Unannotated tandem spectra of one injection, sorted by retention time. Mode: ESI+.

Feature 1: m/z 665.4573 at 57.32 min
strong (>30%): 497.2712 553.3339 496.2685 552.3299
medium (5-30%): 609.3961 440.2061 495.2645 441.2092 665.4506 184.0726
weak (<5%): 439.1996 608.3908 264.2647 551.3251 601.7075 228.8189 166.9791 648.9729 380.7639 202.1373 410.7068 345.6849

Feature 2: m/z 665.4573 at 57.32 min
strong (>30%): 609.4531 608.5979
medium (5-30%): 325.2682 610.2907 553.3123 621.5556 497.1991 345.2021 552.6144
weak (<5%): 622.7051 193.0191 647.7638 343.1389 528.2035

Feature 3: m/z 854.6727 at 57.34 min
strong (>30%): 795.4425 184.1661
medium (5-30%): 837.6583 671.5085 796.5479 589.8381 836.6893 494.5632 793.5994 713.4196 780.6936 552.0042 558.4360 513.4119 490.5650 537.5553 263.0989 576.1085 221.0953 644.5009 389.4443 464.4720

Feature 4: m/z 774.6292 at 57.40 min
strong (>30%): 184.0284
medium (5-30%): 184.9747 731.5009 186.0351
weak (<5%): 633.5521 414.3528 732.1287 509.8412 651.6172

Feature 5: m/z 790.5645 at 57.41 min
strong (>30%): 184.0670 605.7095
medium (5-30%): 184.9911 731.5940 747.5791 186.1837 406.4036
weak (<5%): 761.5615 772.4828 385.4710 729.6072 692.5754 628.6935 352.2988 267.3145 479.2437 635.7619 550.3574 492.4336 768.6619 507.2932 534.3785

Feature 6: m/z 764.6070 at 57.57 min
strong (>30%): 184.1380 666.6964
medium (5-30%): 185.9434 641.3602 602.7338 667.6959 383.0573 262.1378 479.2934 587.0366 378.3094 344.1114 481.0624 721.6472 343.2979

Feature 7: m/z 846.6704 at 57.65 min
strong (>30%): 787.6243 705.7207
medium (5-30%): 184.0041 786.6205
weak (<5%): 464.3787 748.7782 789.4825 663.6573 641.7898 679.7051 552.3718 837.1525 661.8569 532.4198 659.6582 492.4364 660.6189 465.9644 310.1786 564.4306 580.9058 684.4479

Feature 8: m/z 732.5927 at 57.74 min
strong (>30%): 184.1113 608.6749
medium (5-30%): 609.5598 464.3133 634.7358 607.7851 550.0028 724.1780 266.3161

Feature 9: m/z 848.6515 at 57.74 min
strong (>30%): 184.1047
medium (5-30%): 789.5366 641.6974 564.5693 466.4687 526.9484
weak (<5%): 813.2932 262.1925 786.4989 561.6554 750.5569 401.4559 761.5642 464.4536 566.2455 663.7308 793.7321 665.5964 656.7018

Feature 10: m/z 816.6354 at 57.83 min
strong (>30%): 183.9704 757.6433 185.0612
medium (5-30%): 718.7969 693.6892 633.6091 185.8309 466.1693 773.5677 535.5697
weak (<5%): 800.0105 524.3833 679.6271

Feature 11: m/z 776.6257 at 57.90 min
strong (>30%): 184.0730
medium (5-30%): 185.0767 186.0773 733.5146
weak (<5%): 164.0084 187.0808 635.5355 120.9661 124.9999 613.5475 385.2740

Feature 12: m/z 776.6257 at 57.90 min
strong (>30%): 733.5962
medium (5-30%): 184.0906 635.7003 472.5405 653.6451 186.2239 392.2183 385.3929 457.3824 512.5108 591.7399
weak (<5%): 187.0280 716.4015 416.4295

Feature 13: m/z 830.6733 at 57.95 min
strong (>30%): 184.0665 489.2371 771.5851 492.1860 490.2888 491.2426
medium (5-30%): 812.3877 787.6002 548.2589 546.6617 353.3771 231.1499 669.4639 731.2621 481.5327 767.3644 366.7025 588.3578
weak (<5%): 685.6891

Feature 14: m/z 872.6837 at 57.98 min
strong (>30%): 813.7043 855.0219 842.8651 537.6748
medium (5-30%): 843.5454 844.7074 860.7024 812.6373 671.3485 520.2906 677.7126 806.6229 859.2463 838.1174 189.1281 590.6195 833.4978 748.7324 606.4788 588.2170
weak (<5%): 506.2802

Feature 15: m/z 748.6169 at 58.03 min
strong (>30%): 184.0406
medium (5-30%): 607.6305 185.0091 186.0365
weak (<5%): 606.7454 605.7014 565.8210 564.6494 608.4445

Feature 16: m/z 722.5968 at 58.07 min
strong (>30%): 184.0730
medium (5-30%): 185.0767 186.0773
weak (<5%): 124.9998

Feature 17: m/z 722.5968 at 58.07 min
strong (>30%): 185.1399 575.7459 580.7051 577.6106 539.5098 598.7975 184.1038 686.7465
medium (5-30%): 186.0238 220.8206

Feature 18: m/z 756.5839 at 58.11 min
strong (>30%): 184.0729 697.5135
medium (5-30%): 756.5865 551.5413 146.9816 364.2921 365.2956 392.3241 393.3264 363.2898 573.5308 391.3202
weak (<5%): 615.5684 696.4999 394.2979 95.0854 530.3189 295.3211 456.1742 169.0669 325.2715 137.1200

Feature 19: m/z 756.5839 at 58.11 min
strong (>30%): 633.6068
medium (5-30%): 697.7346 697.0015 490.3670 611.6157 184.0535 472.3170 737.6682 474.3878 487.3336 721.7603
weak (<5%): 659.6693 719.8779 729.5796 552.8301 738.9862 203.0641 326.2035 680.6794

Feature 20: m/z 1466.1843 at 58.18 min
strong (>30%): 746.6665 720.6505
medium (5-30%): 734.7550 929.8015 747.6307 760.8110 721.5563 719.7006 718.7089 903.7587 745.7709 1406.5035
weak (<5%): 732.7184 744.7165 761.7726 1407.4294 760.1880 773.8641 831.8759 748.6882 693.6046 1447.7817

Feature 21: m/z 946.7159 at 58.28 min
strong (>30%): 886.6160 928.8202 492.3864 887.8118
medium (5-30%): 494.5316 518.6114 929.6322 604.6859 764.6522 883.8411 794.8779 622.8145 862.8696 763.6989 360.0870 307.9727 857.1233 639.6112 364.0786 193.0999 463.2837 357.9507

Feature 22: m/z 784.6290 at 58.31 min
strong (>30%): 725.6143 660.1135
medium (5-30%): 638.7010 770.2195 184.1011 767.2617
weak (<5%): 601.5204 639.6533 661.3353

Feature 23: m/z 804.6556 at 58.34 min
strong (>30%): 745.6147 418.4099 761.7439 786.6770 621.4676 490.4033 184.0451 484.3828 787.8920
medium (5-30%): 716.7845 762.6307 464.3174 760.3499 413.3236 647.8664 664.8353 563.6544 392.3577 642.4860 746.7999 522.4302 769.3191

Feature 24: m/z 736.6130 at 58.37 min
strong (>30%): 184.0732
medium (5-30%): 185.0768 294.3156 186.0775
weak (<5%): 266.2840 124.9998 146.9817 104.1071

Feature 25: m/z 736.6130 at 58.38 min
strong (>30%): 612.6138 294.2839 590.7095 589.9071
medium (5-30%): 591.5728 611.6293 706.3011 480.2220 666.2766 184.1555 292.7448 185.0093 344.0125
weak (<5%): 693.5798 718.2802

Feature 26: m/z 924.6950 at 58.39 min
strong (>30%): 506.4079 815.0321 617.7119 503.2358 869.5610 388.4136 584.2205 339.3757 906.9810 739.6532
medium (5-30%): 475.6931 493.1037 830.2421 537.8785

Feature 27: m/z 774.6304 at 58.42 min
strong (>30%): 184.0078
medium (5-30%): 185.1080 185.9929 731.5490
weak (<5%): 633.6001 774.6301 483.4660 650.6594

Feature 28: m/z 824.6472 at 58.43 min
strong (>30%): 184.0409 683.6652 185.0200
medium (5-30%): 186.0607 765.6412 641.5713 682.6779
weak (<5%): 681.7500 639.6969 504.4073 540.3964 726.8381 617.6931 640.7134 764.6385 262.2550 669.8220

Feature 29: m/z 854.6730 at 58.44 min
strong (>30%): 795.6904 671.6013
medium (5-30%): 184.0812 669.6853 836.5144 589.6533 647.5812 670.5396 837.5975 713.6185 302.0044 443.3708 600.8051 464.8767
weak (<5%): 768.7932 781.5375 306.0830 582.6028 490.2290 294.1015 668.4354 756.6505

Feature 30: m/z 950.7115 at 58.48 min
strong (>30%): 890.7726 891.9755 309.9566 914.6213
medium (5-30%): 932.8607 678.7950 635.6593 524.4268 747.8715 658.6534 788.6897 924.7955 513.5179 564.4528 933.8038 810.9513 633.6856 480.3369 531.2600 923.6746 939.5327 491.3604

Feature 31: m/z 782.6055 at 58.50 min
strong (>30%): 184.0729 146.9816
medium (5-30%): 723.5301 599.4900 577.5688
weak (<5%): 577.4956 124.9997 599.5651 95.0857 97.1012 264.2682 109.1013 418.3370 782.6022 121.1010 392.3235 419.3402

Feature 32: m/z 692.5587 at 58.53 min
strong (>30%): 184.1125 684.3585 633.2531 664.4196 372.3056 532.9581 646.5899 352.1201
medium (5-30%): 690.8642 345.3613 355.2558 668.3917 660.9963

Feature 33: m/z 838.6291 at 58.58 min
strong (>30%): 779.5983 184.0296
medium (5-30%): 778.6838 820.7122 655.7797 554.3013 540.4137 653.7491 780.2964
weak (<5%): 783.4960 777.7296 654.7118 751.7045 541.2676 514.3776 513.3438 553.2756 505.2206 479.4796 676.7504 761.7654 814.2175

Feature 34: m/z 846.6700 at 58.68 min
strong (>30%): 787.6068
medium (5-30%): 786.7811 184.0611 464.4039 803.6428 492.4761 705.6477 723.5220
weak (<5%): 748.5975 490.4911 506.6172 788.7365 663.4999 465.3963 828.0574 578.6329 683.7480 724.4843 507.2814 590.5966 559.5238 800.6464

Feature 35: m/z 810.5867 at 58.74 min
strong (>30%): 184.0731 146.9817
medium (5-30%): 627.5313 605.5499 751.5235
weak (<5%): 810.5983 124.9998 264.2682 265.2709 467.2529

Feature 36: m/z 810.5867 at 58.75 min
strong (>30%): 751.5790 630.7103
medium (5-30%): 627.6434 648.7592 629.7026 628.7057
weak (<5%): 184.0839 647.9120 618.7175 632.7551 646.6997 792.8586 617.7679 631.8037

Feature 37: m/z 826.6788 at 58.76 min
strong (>30%): 767.5396 641.6599
medium (5-30%): 183.9984 685.6764 768.7014 783.5339 184.9911 685.0231
weak (<5%): 808.6171 684.0911 728.7307 643.6645 790.7571 186.1445 503.2913 642.7057 488.2535 702.6840 627.5828 544.7039 734.2816 506.3591

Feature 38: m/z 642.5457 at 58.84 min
strong (>30%): 624.5943 623.6339 635.7729
medium (5-30%): 343.2613 518.4545 459.2903 242.1436 312.1062 400.3449 606.4442 329.1917 336.3374 513.3714 582.5374 204.1790 264.2872 567.3972 281.2640 274.1407

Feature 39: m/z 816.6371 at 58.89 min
strong (>30%): 183.9940
medium (5-30%): 757.6069 185.0628 186.0693 718.6071
weak (<5%): 693.6467 759.7408 675.4772 482.5625 798.6572 523.6187 773.5959 551.5566 550.3558 506.4661 633.7311 546.4567 474.0954 552.4086 631.8937 758.5669 640.5627

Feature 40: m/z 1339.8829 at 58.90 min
strong (>30%): 1321.9967 1321.3281 770.6636 956.8674 1240.9187 768.4443 1119.1208
medium (5-30%): 971.6107 798.7317 1007.5632 720.7049 1058.5991 742.7000 886.6482 522.5012 727.6218 1323.0143 650.8813 1013.8099 810.7084 563.7203 785.9200

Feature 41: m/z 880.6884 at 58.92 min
strong (>30%): 821.6852 697.5504
medium (5-30%): 851.1125 820.6272 782.6902 822.4907 862.5486 794.2466 587.4303 614.8564 769.5543 845.7211 756.9816 777.6978 479.5121 476.4434 865.4475 864.0387 793.1676 292.1010 872.2664 567.3494

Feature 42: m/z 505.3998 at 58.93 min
strong (>30%): 447.2871 423.3103 487.6685 469.9562 417.1013 337.2408 281.1042
medium (5-30%): 364.2694 351.0606 131.1353

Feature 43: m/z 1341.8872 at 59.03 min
strong (>30%): 1323.9236
medium (5-30%): 1065.9758 1179.8707 782.5432 633.8118 1297.0513 404.3556 1119.5338 975.9473 1172.1311 1290.4368 859.0209 1298.4558 760.0796 751.1993 973.5490 769.3403 847.4736 1306.3657 717.1046 634.6265 702.9496

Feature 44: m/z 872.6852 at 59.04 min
strong (>30%): 813.7134 812.9812 464.4113 490.4617 814.6896 731.6118 854.6899 689.6770
medium (5-30%): 785.6620 563.5560 810.9471 492.4267 518.4922 855.5181 687.8058 506.2657 842.2260 816.6445 551.2543 690.7704 250.9528 541.5305

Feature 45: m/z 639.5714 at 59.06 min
strong (>30%): 283.2587 311.3221 312.2929 284.2361 307.2698
medium (5-30%): 621.6401 305.3237 315.3694 313.2730
weak (<5%): 357.3516 583.3867 345.3084 369.3721 329.7133 603.8630 149.0647 543.5187 249.2545 421.4510 331.2876 597.0587 565.6184

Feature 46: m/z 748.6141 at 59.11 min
strong (>30%): 183.9826 185.0652
medium (5-30%): 185.9962 607.6803
weak (<5%): 603.7426 625.6619 651.5126 364.3029 731.8184 565.7579 712.7617 563.5625

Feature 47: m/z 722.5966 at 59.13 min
strong (>30%): 184.0729
medium (5-30%): 185.0766 186.0773
weak (<5%): 124.9997 104.1069

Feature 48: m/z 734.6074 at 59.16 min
strong (>30%): 183.9658
medium (5-30%): 611.6978 610.7822
weak (<5%): 674.3264 571.8800 589.5043 496.3412 448.2965 477.2241 294.1880 324.2668

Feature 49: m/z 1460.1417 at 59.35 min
strong (>30%): 731.6953 730.6129 392.2576 981.8959
medium (5-30%): 980.9207 589.6715 364.3304 393.3287 590.7513 339.2577 953.9231 712.7214 713.6427 367.3608 340.2540
weak (<5%): 952.9565 1320.1921 1460.1552 368.2448 572.6550 758.0085 782.8418

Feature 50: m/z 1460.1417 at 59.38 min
strong (>30%): 730.6224
medium (5-30%): 392.2811 980.8823 952.9529 589.6982 364.2823 339.2962
weak (<5%): 367.3259 712.6686 462.3267 490.3929 507.4379

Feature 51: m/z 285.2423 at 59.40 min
strong (>30%): 211.1733 229.2091
medium (5-30%): 95.1337 123.1442 137.0897 151.1368
weak (<5%): 229.9104 212.2501 200.1878 268.1966 169.0856 173.1264 99.1286 209.8585 159.1843

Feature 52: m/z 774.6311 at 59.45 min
strong (>30%): 184.0031
medium (5-30%): 185.0327 186.2075 731.5515
weak (<5%): 462.2945 510.4761 650.7234 481.3882 470.6656 505.4655

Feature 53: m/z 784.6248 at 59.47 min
strong (>30%): 725.5564
medium (5-30%): 184.0498 724.7507 604.7576 516.4023 756.5785
weak (<5%): 601.6692 604.0756 661.7539 600.6462 686.7471 741.4573 727.2601 460.2807 520.4428 459.2430 186.0549 783.1115 778.1975 758.4165 766.9188 504.4158

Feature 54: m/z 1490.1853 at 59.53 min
strong (>30%): 746.7258 744.6602 772.6295
medium (5-30%): 718.7034 760.7516 1490.2061 730.7751 743.8754 720.7163 732.5663 619.6854 786.8607 770.6030 929.8008 1431.0959 1471.9258 734.9215 692.6305 758.7435 694.7876 1131.7794 1010.9203

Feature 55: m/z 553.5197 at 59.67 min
strong (>30%): 497.3967
medium (5-30%): 496.4778 536.4567 328.1488 373.4297 498.3727 405.3681
weak (<5%): 517.4587 167.1760 133.1715 382.3397 201.1617 535.3176 331.2142

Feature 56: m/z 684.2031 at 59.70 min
strong (>30%): 359.0284 355.0702 341.0179 221.0844 429.0886 149.0449
medium (5-30%): 225.0428 285.0097 239.0950 299.0616 281.0511 400.9846 167.0554 418.9953 223.0636 475.0035
weak (<5%): 295.1031 266.9993 415.0368 324.9854 489.0549 342.9966

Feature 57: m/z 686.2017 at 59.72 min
strong (>30%): 361.0262 149.0448 359.0283 225.0428 221.0842 341.0175 343.0161 360.0287 285.0093 342.0180 357.0678
medium (5-30%): 239.0948 355.0700 287.0069 299.0614 223.0795 286.0098 167.0553 151.0415 281.0509 226.0430 402.9823

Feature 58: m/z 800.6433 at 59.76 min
strong (>30%): 184.0072
medium (5-30%): 184.9989 186.0592 488.2535
weak (<5%): 741.6190 757.6152 659.8007 462.4427 506.7310 773.6670 782.7787 511.4555 617.6687 484.5915 702.7545 593.7137 446.5068

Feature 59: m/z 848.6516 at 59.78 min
strong (>30%): 848.6552 789.6490
medium (5-30%): 184.0141 788.6332
weak (<5%): 665.5514 830.5388 761.5084 750.6289 568.2742 766.8364 582.6212 566.2461 725.6855 480.1794 520.7424 283.2663 564.4489 491.1993 551.6144 641.7819 593.3079

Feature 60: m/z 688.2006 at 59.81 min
strong (>30%): 361.0261 343.0157 357.0678 149.0446 362.0262 221.0841 359.0305 363.0237 431.0864 360.0278
medium (5-30%): 433.0856 344.0153 225.0427 223.0804 345.0134 227.0391 356.0711 358.0689 151.0416 432.0865 342.0172 287.0065

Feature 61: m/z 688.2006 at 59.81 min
strong (>30%): 669.7658 433.1447 344.1835 374.1809 432.0532
medium (5-30%): 631.7818 281.0356 638.9474 330.3698 575.7805 377.3656 341.0194

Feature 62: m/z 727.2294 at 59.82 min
strong (>30%): 684.5355 683.5298 668.7511 709.6342 364.2754 708.9010 596.2855 363.4329 710.4554
medium (5-30%): 365.4304 337.3849 467.5471 571.8735 602.7160 653.5952 586.6887 705.0580 642.7012 609.6847 639.4457 538.5219 366.4240

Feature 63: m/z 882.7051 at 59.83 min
strong (>30%): 822.5084 823.7521 478.4022 577.7131 864.8484 184.0836 492.5341
medium (5-30%): 305.9870 504.5562 464.3824 490.5999 699.6100 795.7100 824.5189 615.6851 305.1010 697.6780 847.0983 800.5900 600.3723 741.7753 465.3905

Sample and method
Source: Homo sapiens
Instrument: LTQ Orbitrap Velos
Study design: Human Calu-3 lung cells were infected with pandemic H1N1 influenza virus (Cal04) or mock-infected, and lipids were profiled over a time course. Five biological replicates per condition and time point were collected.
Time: 7 h
Treatment: mock infection
Extract: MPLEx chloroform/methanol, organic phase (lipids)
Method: lipidomics LC-MS/MS, positive mode, C18 column, LTQ Orbitrap Velos
Material: cultured lung cells, lipid extract
Strain: Calu-3
Title: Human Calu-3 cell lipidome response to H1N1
